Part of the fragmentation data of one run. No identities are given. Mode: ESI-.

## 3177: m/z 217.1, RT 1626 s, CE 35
      m/z rel. int.
    187.0      1.00

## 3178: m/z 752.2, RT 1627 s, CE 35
      m/z rel. int.
    536.7      0.03
    569.2      0.03
    636.5      0.02
    670.4      0.11
    688.4      0.13
    704.4      0.03
    716.3      0.08
    722.2      0.08
    734.2      1.00

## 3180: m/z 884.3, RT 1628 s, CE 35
      m/z rel. int.
    622.2      0.06
    623.4      0.05
    703.2      0.02
    721.3      0.02
    849.4      0.08
    866.4      0.79
    867.3      1.00

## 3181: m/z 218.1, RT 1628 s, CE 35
      m/z rel. int.
     87.9      1.00
    146.1      0.11
    187.1      0.47
    188.1      0.87
    200.1      0.03

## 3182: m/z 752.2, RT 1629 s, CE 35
      m/z rel. int.
    448.6      0.03
    458.3      0.04
    501.3      0.02
    587.3      0.02
    670.3      0.17
    688.3      0.06
    703.9      0.03
    704.6      0.02
    716.2      0.07
    722.1      0.05
    734.2      1.00

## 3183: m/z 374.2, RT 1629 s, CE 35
      m/z rel. int.
    225.2      0.05
    227.1      0.04
    245.1      0.04
    259.3      0.02
    339.2      0.34
    356.2      1.00
    357.1      0.09

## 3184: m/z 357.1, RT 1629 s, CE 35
      m/z rel. int.
    127.9      0.41
    146.1      0.03
    181.0      0.02
    185.1      0.02
    209.1      0.33
    210.0      0.03
    211.0      0.04
    227.1      0.04
    229.2      1.00
    262.1      0.02
    268.0      0.04
    275.9      0.03
    280.1      0.07
    312.2      0.06
    314.3      0.29
    339.2      0.41
    340.2      0.25
    341.1      0.10

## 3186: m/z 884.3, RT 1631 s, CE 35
      m/z rel. int.
    493.4      0.03
    623.3      0.07
    720.3      0.04
    721.5      0.03
    848.6      0.04
    866.4      0.58
    867.3      1.00

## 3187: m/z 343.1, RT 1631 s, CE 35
      m/z rel. int.
    112.9      0.19
    118.9      0.17
    125.0      0.03
    126.8      0.03
    130.9      0.12
    142.9      0.14
    148.8      0.04
    151.1      0.03
    161.1      0.20
    179.0      1.00
    181.1      0.13
    187.2      0.14
    213.1      0.03
    214.1      0.02
    226.3      0.06
    227.2      0.08
    227.9      0.05
    229.1      0.06
    231.2      0.36
    253.1      0.02
    254.2      0.04
    257.2      0.03
    275.2      0.63
    298.9      0.35
    307.1      0.27
    307.9      0.02
    314.1      0.03
    324.8      0.10
    329.4      0.07

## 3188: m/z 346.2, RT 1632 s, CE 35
      m/z rel. int.
    210.9      0.05
    218.2      0.02
    284.3      0.06
    311.1      0.11
    328.2      1.00
    329.2      0.03

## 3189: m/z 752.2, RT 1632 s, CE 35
      m/z rel. int.
    501.1      0.04
    549.5      0.02
    670.3      0.07
    688.4      0.06
    716.2      0.09
    722.5      0.07
    730.1      0.02
    734.3      1.00

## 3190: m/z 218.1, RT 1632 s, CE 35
      m/z rel. int.
     87.9      0.65
    146.1      0.08
    187.1      0.60
    188.2      1.00
    200.1      0.03

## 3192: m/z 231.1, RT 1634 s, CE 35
      m/z rel. int.
    187.1      1.00

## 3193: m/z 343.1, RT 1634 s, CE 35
      m/z rel. int.
    112.9      0.15
    114.8      0.03
    118.8      0.04
    123.9      0.04
    125.0      0.04
    129.0      0.06
    131.0      0.05
    143.0      0.16
    149.0      0.04
    161.1      0.15
    163.0      0.02
    179.0      1.00
    187.3      0.02
    193.1      0.05
    201.3      0.02
    210.1      0.04
    211.3      0.02
    225.4      0.02
    228.2      0.09
    229.0      0.02
    231.2      0.28
    247.2      0.02
    255.2      0.05
    257.2      0.02
    275.2      0.39
    296.2      0.05
    297.3      0.05
    299.2      0.06
    307.1      0.28
    324.1      0.02
    325.3      0.02

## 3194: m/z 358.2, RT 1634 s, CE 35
      m/z rel. int.
    128.0      0.38
    130.0      0.06
    146.1      0.05
    185.1      0.02
    199.1      0.02
    209.2      0.32
    211.3      0.02
    229.1      1.00
    314.3      0.26
    315.2      0.02
    331.0      0.02
    340.1      0.13
    341.4      0.04

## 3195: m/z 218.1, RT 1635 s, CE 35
      m/z rel. int.
     87.9      0.52
    146.1      0.06
    187.2      0.62
    188.1      1.00
    200.0      0.04

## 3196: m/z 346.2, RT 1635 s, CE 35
      m/z rel. int.
    211.0      0.04
    227.0      0.02
    284.1      0.06
    311.2      0.10
    328.2      1.00

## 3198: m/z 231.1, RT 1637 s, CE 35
      m/z rel. int.
    187.1      1.00

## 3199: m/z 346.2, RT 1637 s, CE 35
      m/z rel. int.
    211.0      0.03
    284.1      0.07
    302.1      0.03
    311.1      0.18
    328.2      1.00
    329.1      0.03

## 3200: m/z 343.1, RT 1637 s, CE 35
      m/z rel. int.
    112.7      0.11
    119.0      0.06
    128.9      0.08
    131.0      0.07
    143.0      0.15
    145.0      0.04
    149.2      0.04
    157.1      0.05
    159.1      0.09
    161.0      0.10
    162.8      0.08
    179.0      1.00
    226.3      0.03
    231.1      0.36
    238.1      0.03
    268.4      0.02
    275.1      0.42
    279.4      0.06
    282.4      0.03
    297.2      0.04
    299.3      0.05
    307.1      0.16
    325.1      0.06

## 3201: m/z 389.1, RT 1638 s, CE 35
      m/z rel. int.
    146.7      0.08
    187.8      0.03
    190.9      1.00
    197.2      0.03
    209.0      0.10
    241.1      0.04
    259.4      0.03
    269.2      0.03
    270.8      0.02
    275.2      0.04
    276.4      0.09
    277.1      0.03
    288.2      0.04
    300.0      0.02
    329.1      0.03
    331.3      0.02
    341.4      0.03
    343.2      0.26
    344.1      0.03
    345.1      0.12
    353.2      0.09
    358.2      0.02
    370.5      0.10
    371.2      0.56

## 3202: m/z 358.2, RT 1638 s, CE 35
      m/z rel. int.
    127.9      0.40
    130.0      0.08
    146.0      0.04
    209.1      0.39
    211.2      0.03
    227.0      0.03
    229.2      1.00
    241.2      0.02
    244.1      0.03
    246.0      0.02
    280.1      0.03
    281.2      0.05
    284.1      0.04
    312.1      0.05
    314.3      0.19
    320.0      0.04
    322.0      0.04
    339.3      0.02
    340.2      0.08
    341.1      0.07

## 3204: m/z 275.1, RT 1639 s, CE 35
      m/z rel. int.
    146.1      0.04
    154.0      1.00
    164.1      0.04
    208.1      0.18
    213.0      0.02
    217.1      0.10
    241.2      0.02
    257.1      0.02

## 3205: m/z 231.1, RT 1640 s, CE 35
      m/z rel. int.
    187.1      1.00

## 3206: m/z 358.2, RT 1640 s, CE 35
      m/z rel. int.
    116.2      0.03
    128.0      0.35
    130.0      0.03
    146.0      0.06
    209.0      0.22
    211.2      0.05
    218.1      0.04
    229.2      1.00
    280.0      0.02
    296.0      0.04
    296.9      0.03
    312.1      0.05
    313.2      0.03
    314.3      0.23
    320.1      0.05
    321.9      0.03
    340.3      0.13

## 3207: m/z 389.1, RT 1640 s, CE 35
      m/z rel. int.
    145.0      0.02
    147.0      0.14
    173.0      0.11
    191.1      1.00
    209.1      0.04
    227.2      0.03
    239.6      0.02
    242.0      0.04
    258.1      0.02
    259.1      0.03
    273.2      0.02
    276.9      0.05
    291.2      0.03
    299.0      0.02
    308.7      0.03
    322.4      0.05
    331.1      0.06
    343.2      0.21
    344.5      0.04
    345.3      0.07
    353.2      0.03
    370.3      0.15
    371.1      0.25

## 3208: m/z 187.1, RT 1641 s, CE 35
      m/z rel. int.
     72.9      0.05
    130.1      1.00
    143.0      0.38

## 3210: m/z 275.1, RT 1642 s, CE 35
      m/z rel. int.
    138.0      0.04
    146.0      0.03
    154.0      1.00
    164.0      0.05
    208.1      0.21
    213.0      0.03
    217.2      0.26
    257.1      0.05

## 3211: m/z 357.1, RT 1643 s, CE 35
      m/z rel. int.
    127.0      0.03
    128.0      0.13
    128.9      0.03
    145.1      0.06
    146.1      0.14
    198.0      0.06
    209.1      0.16
    210.1      0.12
    217.2      0.10
    226.8      0.03
    231.3      0.04
    241.1      0.04
    244.1      0.06
    245.2      0.11
    251.1      0.06
    259.4      0.10
    260.9      0.04
    266.3      0.05
    267.2      0.12
    270.2      0.11
    280.1      0.40
    285.2      0.11
    289.3      0.04
    295.2      0.06
    296.1      0.03
    297.1      0.02
    310.8      0.05
    313.2      0.08
    318.9      0.06
    321.1      0.28
    323.3      0.09
    338.5      0.25
    339.2      1.00
    340.1      0.14

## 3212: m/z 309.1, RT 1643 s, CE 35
      m/z rel. int.
    127.9      1.00
    180.1      0.03
    263.1      0.02
    265.2      0.04
    271.1      0.10
    273.1      0.10
    279.1      0.07
    291.1      0.92

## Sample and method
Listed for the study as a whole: food metagenome, blank sample
Acquired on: LTQ-FT (Thermo Fisher Scientific)
Sample: organism: food metagenome; food: Pork hum
Project: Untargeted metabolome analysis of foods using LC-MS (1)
